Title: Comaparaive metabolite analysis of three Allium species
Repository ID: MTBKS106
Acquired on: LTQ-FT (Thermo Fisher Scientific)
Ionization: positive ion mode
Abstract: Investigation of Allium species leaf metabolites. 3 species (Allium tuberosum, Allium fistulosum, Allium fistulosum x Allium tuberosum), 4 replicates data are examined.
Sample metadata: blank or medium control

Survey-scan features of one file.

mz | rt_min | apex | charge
758.281 | 52.89 | 1.3e4 | -
643.200 | 52.89 | 1.1e4 | -
924.301 | 52.92 | 1.2e4 | -
891.285 | 52.96 | 3.5e4 | -
628.185 | 52.96 | 3.5e4 | -
811.405 | 52.96 | 2.2e4 | -
235.186 | 52.96 | 1.2e4 | -
625.278 | 52.99 | 1.2e4 | -
1086.332 | 53.02 | 2.3e4 | -
642.225 | 53.02 | 1.9e4 | -
1074.315 | 53.02 | 1.7e4 | -
1271.785 | 53.02 | 1.5e4 | -
378.047 | 53.02 | 1.3e4 | -
810.891 | 53.05 | 1.9e4 | -
701.402 | 53.09 | 1.5e4 | -
851.221 | 53.09 | 1.0e4 | -
579.272 | 53.09 | 8.6e3 | -
557.174 | 53.12 | 2.3e4 | -
461.331 | 53.12 | 1.2e4 | -
791.228 | 53.12 | 9.5e3 | -
1038.492 | 53.15 | 3.7e4 | -
930.207 | 53.15 | 1.4e4 | -
621.104 | 53.15 | 1.0e4 | -
538.142 | 53.15 | 9.8e3 | -
537.168 | 53.15 | 9.3e3 | -
791.252 | 53.18 | 4.3e4 | 1
629.207 | 53.18 | 2.2e4 | -
376.049 | 53.18 | 1.9e4 | -
866.242 | 53.18 | 9.9e3 | -
609.228 | 53.18 | 8.9e3 | -
998.264 | 53.18 | 8.7e3 | -
852.278 | 53.18 | 7.1e3 | -
1040.488 | 53.22 | 3.5e4 | -
964.260 | 53.22 | 2.1e4 | -
716.206 | 53.22 | 9.7e3 | -
694.501 | 53.25 | 1.9e4 | -
1274.749 | 53.25 | 1.6e4 | -
741.179 | 53.25 | 1.0e4 | -
797.167 | 53.28 | 3.0e4 | 1
470.359 | 53.28 | 2.5e4 | -
1123.593 | 53.28 | 2.1e4 | -
569.193 | 53.28 | 2.1e4 | -
570.191 | 53.28 | 1.6e4 | -
811.443 | 53.28 | 1.2e4 | -
933.228 | 53.28 | 1.1e4 | -
607.254 | 53.28 | 1.0e4 | -
236.178 | 53.28 | 7.0e3 | -
539.157 | 53.28 | 6.9e3 | -
931.229 | 53.31 | 4.6e4 | -
1003.253 | 53.31 | 4.3e4 | -
359.749 | 53.31 | 1.5e4 | -
663.456 | 53.31 | 1.3e4 | -
852.396 | 53.31 | 1.3e4 | -
1272.791 | 53.31 | 1.0e4 | -
520.147 | 53.31 | 9.2e3 | -
939.268 | 53.35 | 1.4e4 | -
968.301 | 53.35 | 1.4e4 | -
864.295 | 53.35 | 1.4e4 | 1
810.956 | 53.35 | 1.1e4 | -
308.001 | 53.38 | 4.4e4 | -
1019.226 | 53.38 | 1.7e4 | -
1079.272 | 53.38 | 1.6e4 | -
1109.671 | 53.41 | 1.3e4 | -
1123.549 | 53.41 | 1.3e4 | -
667.166 | 53.41 | 1.3e4 | -
469.348 | 53.41 | 9.7e3 | -
311.002 | 53.41 | 7.5e3 | -
378.029 | 53.44 | 5.1e4 | -
371.102 | 53.44 | 3.4e4 | -
1124.758 | 53.44 | 1.9e4 | -
1119.737 | 53.44 | 1.5e4 | -
575.108 | 53.48 | 2.3e4 | -
781.192 | 53.48 | 1.9e4 | -
570.829 | 53.48 | 1.8e4 | -
537.160 | 53.48 | 1.7e4 | -
645.209 | 53.48 | 1.4e4 | -
1139.624 | 53.48 | 1.2e4 | -
1039.322 | 53.48 | 1.1e4 | -
1256.545 | 53.51 | 1.3e4 | -
776.255 | 53.51 | 1.2e4 | -
1139.601 | 53.51 | 8.9e3 | -
643.235 | 53.51 | 6.2e3 | -
813.377 | 53.54 | 1.5e4 | -
554.196 | 53.54 | 1.3e4 | -
929.207 | 53.54 | 1.3e4 | -
924.301 | 53.54 | 1.2e4 | -
864.315 | 53.54 | 1.1e4 | -
777.220 | 53.54 | 1.1e4 | -
378.021 | 53.54 | 1.0e4 | -
1126.696 | 53.57 | 4.7e4 | -
868.266 | 53.57 | 1.7e4 | -
609.232 | 53.57 | 1.2e4 | -
811.406 | 53.61 | 2.0e4 | -
629.207 | 53.61 | 1.9e4 | -
461.331 | 53.61 | 1.7e4 | -
1074.314 | 53.61 | 1.4e4 | -
718.244 | 53.61 | 9.6e3 | -
642.235 | 53.61 | 9.4e3 | -
308.001 | 53.64 | 4.7e4 | -
469.362 | 53.64 | 1.0e4 | -
309.998 | 53.67 | 4.1e4 | -
1109.672 | 53.67 | 1.8e4 | -
897.609 | 53.67 | 1.5e4 | -
925.303 | 53.67 | 1.2e4 | -
376.027 | 53.67 | 1.2e4 | -
236.178 | 53.67 | 9.4e3 | -
924.215 | 53.67 | 9.1e3 | -
893.238 | 53.67 | 8.8e3 | -
790.233 | 53.70 | 1.4e4 | -
927.249 | 53.70 | 8.9e3 | -
611.300 | 53.70 | 8.6e3 | -
702.203 | 53.74 | 3.8e4 | 1
1077.273 | 53.74 | 2.6e4 | -
704.227 | 53.74 | 2.5e4 | -
1115.063 | 53.74 | 1.8e4 | -
815.199 | 53.74 | 8.1e3 | -
1004.253 | 53.77 | 3.2e4 | -
1072.317 | 53.77 | 2.4e4 | -
716.218 | 53.80 | 2.2e4 | -
850.278 | 53.80 | 1.9e4 | -
371.102 | 53.80 | 1.9e4 | -
777.220 | 53.80 | 1.4e4 | -
1014.311 | 53.84 | 3.1e4 | -
928.273 | 53.84 | 2.8e4 | -
851.236 | 53.84 | 2.3e4 | -
1087.334 | 53.84 | 2.2e4 | 1
719.230 | 53.84 | 2.2e4 | -
629.184 | 53.84 | 1.9e4 | -
792.447 | 53.84 | 1.6e4 | -
1147.336 | 53.84 | 1.4e4 | -
867.269 | 53.87 | 4.4e4 | -
797.403 | 53.87 | 2.5e4 | -
642.224 | 53.87 | 2.0e4 | -
611.278 | 53.87 | 1.7e4 | -
1253.492 | 53.87 | 1.2e4 | -
850.203 | 53.87 | 1.1e4 | -
946.181 | 53.87 | 9.9e3 | -
382.030 | 53.90 | 2.8e4 | -
874.185 | 53.90 | 2.5e4 | -
877.269 | 53.90 | 1.3e4 | -
998.267 | 53.90 | 1.2e4 | -
381.037 | 53.94 | 5.1e4 | -
308.001 | 53.94 | 5.0e4 | -
1124.726 | 53.94 | 3.3e4 | -
685.440 | 53.94 | 3.2e4 | -
1019.225 | 53.94 | 2.6e4 | -
1006.252 | 53.94 | 1.9e4 | -
968.301 | 53.94 | 1.8e4 | -
865.251 | 53.94 | 1.7e4 | -
853.227 | 53.94 | 1.5e4 | -
593.149 | 53.94 | 1.4e4 | -
1101.667 | 53.94 | 1.2e4 | -
1012.282 | 53.94 | 1.2e4 | -
811.406 | 53.97 | 2.5e4 | -
553.598 | 54.00 | 1.8e4 | -
595.158 | 54.00 | 1.5e4 | -
866.235 | 54.00 | 1.0e4 | -
924.232 | 54.00 | 1.0e4 | -
940.318 | 54.00 | 9.5e3 | -
851.223 | 54.00 | 8.6e3 | -
629.185 | 54.04 | 1.9e4 | -
818.921 | 54.04 | 1.1e4 | -
1074.316 | 54.07 | 2.0e4 | -
1125.728 | 54.07 | 1.5e4 | -
865.295 | 54.07 | 1.0e4 | -
628.209 | 54.10 | 3.7e4 | -
1001.295 | 54.10 | 2.7e4 | -
645.209 | 54.10 | 2.1e4 | -
850.297 | 54.10 | 1.4e4 | -
1274.751 | 54.10 | 1.4e4 | -
855.253 | 54.10 | 1.3e4 | -
631.194 | 54.14 | 3.9e4 | -
857.209 | 54.14 | 3.1e4 | -
649.127 | 54.14 | 2.5e4 | -
271.189 | 54.14 | 1.4e4 | -
663.457 | 54.14 | 1.2e4 | -
1041.321 | 54.14 | 1.1e4 | -
925.253 | 54.17 | 2.0e4 | -
686.443 | 54.17 | 1.5e4 | -
852.398 | 54.17 | 1.2e4 | -
716.216 | 54.17 | 1.2e4 | -
376.024 | 54.17 | 1.1e4 | -
939.320 | 54.17 | 6.9e3 | -
931.201 | 54.17 | 6.1e3 | -
628.186 | 54.20 | 5.2e4 | -
642.201 | 54.20 | 2.9e4 | 1
929.207 | 54.20 | 1.2e4 | -
469.348 | 54.20 | 1.1e4 | -
309.998 | 54.23 | 4.3e4 | -
630.182 | 54.23 | 2.0e4 | -
929.264 | 54.23 | 1.5e4 | -
978.308 | 54.23 | 1.5e4 | -
758.282 | 54.23 | 1.4e4 | -
810.958 | 54.23 | 1.3e4 | -
377.047 | 54.23 | 1.2e4 | -
903.283 | 54.23 | 1.2e4 | -
723.147 | 54.23 | 9.8e3 | -
1094.246 | 54.23 | 9.3e3 | -
854.250 | 54.27 | 2.3e4 | -
632.192 | 54.27 | 1.4e4 | -
947.205 | 54.30 | 4.6e4 | -
726.468 | 54.30 | 1.6e4 | -
871.208 | 54.30 | 8.8e3 | -
1012.313 | 54.33 | 5.1e4 | 1
873.184 | 54.33 | 4.0e4 | -
932.230 | 54.33 | 3.0e4 | -
793.250 | 54.33 | 1.8e4 | -
609.314 | 54.33 | 1.7e4 | -
965.257 | 54.33 | 1.6e4 | 1
1139.699 | 54.33 | 1.2e4 | -
1126.658 | 54.33 | 1.2e4 | -
1185.662 | 54.33 | 1.1e4 | -
810.335 | 54.33 | 1.0e4 | -
898.612 | 54.33 | 7.6e3 | -
1039.496 | 54.37 | 2.6e4 | -
1020.227 | 54.37 | 1.9e4 | -
266.233 | 54.37 | 1.3e4 | -
1042.488 | 54.37 | 1.3e4 | -
790.226 | 54.37 | 1.1e4 | -
1078.273 | 54.40 | 2.0e4 | -
864.295 | 54.40 | 2.0e4 | -
1271.829 | 54.40 | 7.0e3 | -
378.029 | 54.43 | 5.2e4 | -
1123.754 | 54.43 | 3.2e4 | -
461.332 | 54.43 | 1.9e4 | -
1256.545 | 54.43 | 1.6e4 | -
644.220 | 54.43 | 1.4e4 | -
650.127 | 54.43 | 1.3e4 | -
380.044 | 54.43 | 9.8e3 | -
723.383 | 54.46 | 1.9e4 | -
280.249 | 54.46 | 1.9e4 | -
1021.225 | 54.46 | 1.8e4 | -
998.296 | 54.50 | 5.2e4 | -
308.001 | 54.50 | 4.5e4 | -
1000.295 | 54.50 | 3.8e4 | -
1073.317 | 54.50 | 2.1e4 | -
1272.690 | 54.50 | 1.5e4 | -
945.181 | 54.50 | 1.4e4 | -
893.236 | 54.50 | 1.3e4 | -
865.295 | 54.50 | 9.8e3 | -
856.212 | 54.53 | 4.1e4 | -
630.204 | 54.53 | 3.4e4 | -
864.251 | 54.53 | 3.2e4 | -
963.259 | 54.53 | 2.0e4 | -
939.268 | 54.53 | 1.8e4 | -
271.189 | 54.53 | 1.6e4 | -
852.232 | 54.53 | 1.5e4 | 1
933.229 | 54.53 | 1.4e4 | -
1039.323 | 54.53 | 1.3e4 | -
595.157 | 54.53 | 1.1e4 | -
378.041 | 54.56 | 4.9e4 | -
948.205 | 54.56 | 3.0e4 | 1
1005.252 | 54.56 | 2.8e4 | -
893.281 | 54.56 | 2.0e4 | -
702.202 | 54.56 | 1.9e4 | -
633.153 | 54.56 | 1.6e4 | -
852.897 | 54.56 | 1.2e4 | -
999.267 | 54.56 | 1.2e4 | -
850.203 | 54.56 | 1.0e4 | -
1273.746 | 54.60 | 4.9e4 | -
1041.493 | 54.60 | 2.7e4 | -
630.183 | 54.60 | 2.2e4 | -
1075.314 | 54.60 | 1.5e4 | -
1125.728 | 54.60 | 1.4e4 | -
899.640 | 54.60 | 1.0e4 | -
235.226 | 54.60 | 6.8e3 | -
999.297 | 54.63 | 4.8e4 | -
1088.332 | 54.63 | 1.7e4 | -
694.500 | 54.63 | 1.6e4 | -
977.306 | 54.63 | 1.5e4 | -
790.233 | 54.63 | 1.3e4 | -
1124.592 | 54.63 | 1.1e4 | -
1139.622 | 54.66 | 1.9e4 | -
627.381 | 54.66 | 1.7e4 | -
818.216 | 54.66 | 1.7e4 | -
946.180 | 54.66 | 1.5e4 | -
872.164 | 54.66 | 1.1e4 | -
637.314 | 54.70 | 1.3e4 | -
632.191 | 54.70 | 1.1e4 | -
940.264 | 54.70 | 9.2e3 | -
966.304 | 54.73 | 3.8e4 | -
924.253 | 54.73 | 2.2e4 | -
359.750 | 54.73 | 2.0e4 | -
1119.738 | 54.73 | 2.0e4 | -
964.258 | 54.73 | 1.8e4 | -
781.192 | 54.73 | 1.3e4 | -
1147.338 | 54.73 | 1.2e4 | -
758.280 | 54.76 | 1.7e4 | -
852.233 | 54.76 | 1.6e4 | -
726.465 | 54.76 | 1.4e4 | -
871.164 | 54.76 | 1.0e4 | -
1271.787 | 54.76 | 8.8e3 | 1
266.233 | 54.76 | 7.0e3 | -
380.038 | 54.79 | 2.3e4 | -
889.217 | 54.79 | 9.8e3 | -
898.636 | 54.83 | 3.8e4 | -
701.401 | 54.83 | 1.3e4 | -
850.278 | 54.86 | 1.7e4 | -
1123.545 | 54.86 | 7.7e3 | -
938.267 | 54.89 | 2.1e4 | -
280.249 | 54.89 | 2.0e4 | -
968.302 | 54.89 | 1.9e4 | -
612.210 | 54.89 | 1.5e4 | -
798.167 | 54.89 | 1.4e4 | -
743.196 | 54.89 | 1.4e4 | -
1003.290 | 54.89 | 1.1e4 | -
778.217 | 54.89 | 8.9e3 | -
644.209 | 54.93 | 4.6e4 | -
1079.272 | 54.93 | 1.8e4 | -
611.159 | 54.93 | 1.7e4 | -
669.176 | 54.93 | 9.1e3 | -
850.236 | 54.96 | 4.9e4 | -
892.285 | 54.96 | 2.6e4 | -
1141.669 | 54.96 | 2.5e4 | -
642.202 | 54.96 | 2.5e4 | -
924.300 | 54.96 | 1.6e4 | -
702.231 | 54.96 | 1.3e4 | -
609.203 | 54.96 | 1.2e4 | -
235.186 | 54.96 | 1.2e4 | -
235.184 | 55.06 | 3.0e4 | -
235.107 | 55.06 | 8.9e3 | -
382.030 | 55.08 | 4.9e4 | -
415.449 | 55.08 | 4.6e4 | -
843.458 | 55.08 | 3.7e4 | 1
311.001 | 55.08 | 3.0e4 | -
852.395 | 55.08 | 2.4e4 | -
820.407 | 55.08 | 1.7e4 | -
1080.892 | 55.11 | 5.1e4 | -
551.855 | 55.11 | 2.3e4 | -
359.750 | 55.11 | 1.7e4 | -
553.932 | 55.13 | 3.4e4 | -
380.037 | 55.13 | 2.5e4 | -
1080.223 | 55.16 | 4.6e4 | 1
1081.561 | 55.16 | 2.2e4 | -
1080.526 | 55.16 | 1.3e4 | -
540.964 | 55.16 | 1.2e4 | -
610.245 | 55.16 | 1.2e4 | -
1116.061 | 55.18 | 3.6e4 | -
311.991 | 55.18 | 1.7e4 | -
1361.210 | 55.18 | 8.8e3 | -
265.954 | 55.20 | 2.3e4 | -
1116.562 | 55.20 | 1.6e4 | -
609.313 | 55.23 | 3.5e4 | -
309.990 | 55.23 | 2.9e4 | -
820.155 | 55.23 | 2.8e4 | -
540.956 | 55.23 | 1.9e4 | -
1362.775 | 55.23 | 1.5e4 | -
609.209 | 55.23 | 9.9e3 | -
309.993 | 55.25 | 4.9e4 | -
378.040 | 55.25 | 3.2e4 | -
1360.768 | 55.25 | 3.0e4 | -
547.937 | 55.25 | 2.8e4 | -
1102.670 | 55.25 | 2.6e4 | -
609.220 | 55.25 | 2.2e4 | -
1114.520 | 55.25 | 2.0e4 | 2
811.343 | 55.25 | 1.8e4 | -
553.925 | 55.25 | 1.8e4 | -
810.806 | 55.25 | 1.6e4 | -
309.986 | 55.25 | 1.4e4 | -
304.634 | 55.25 | 1.3e4 | -
1217.603 | 55.25 | 1.3e4 | -
810.482 | 55.25 | 1.2e4 | -
811.000 | 55.25 | 6.1e3 | -
608.270 | 55.30 | 9.7e3 | -
820.657 | 55.32 | 1.0e4 | -
548.271 | 55.35 | 2.5e4 | -
534.938 | 55.35 | 1.7e4 | -
611.310 | 55.35 | 6.3e3 | -
829.876 | 55.37 | 1.4e4 | 2
1220.574 | 55.37 | 9.4e3 | -
609.189 | 55.37 | 4.9e3 | -
810.321 | 55.40 | 1.1e4 | -
553.588 | 55.42 | 1.4e4 | -
1125.655 | 55.42 | 5.4e3 | -
1254.541 | 55.44 | 1.4e4 | -
311.985 | 55.44 | 5.1e3 | -
811.388 | 55.47 | 3.5e4 | -
415.450 | 55.49 | 1.1e4 | -
308.999 | 55.49 | 5.8e3 | -
266.957 | 55.52 | 1.5e4 | -
625.262 | 55.52 | 7.6e3 | -
1361.712 | 55.52 | 6.7e3 | -
811.958 | 55.52 | 5.8e3 | -
380.033 | 55.54 | 3.9e4 | -
626.346 | 55.54 | 1.3e4 | -
810.257 | 55.54 | 8.8e3 | -
609.210 | 55.54 | 8.3e3 | -
810.281 | 55.54 | 7.4e3 | -
609.196 | 55.54 | 5.9e3 | -
570.317 | 55.57 | 5.9e3 | -
269.948 | 55.66 | 1.5e4 | -
380.032 | 55.69 | 3.1e4 | -
816.987 | 55.69 | 1.5e4 | -
829.342 | 55.71 | 5.9e3 | -
376.043 | 55.74 | 6.5e3 | -
819.916 | 55.76 | 1.1e4 | -
308.999 | 55.76 | 6.0e3 | -
310.001 | 55.78 | 5.1e4 | -
311.991 | 55.78 | 1.6e4 | -
535.272 | 55.78 | 1.4e4 | -
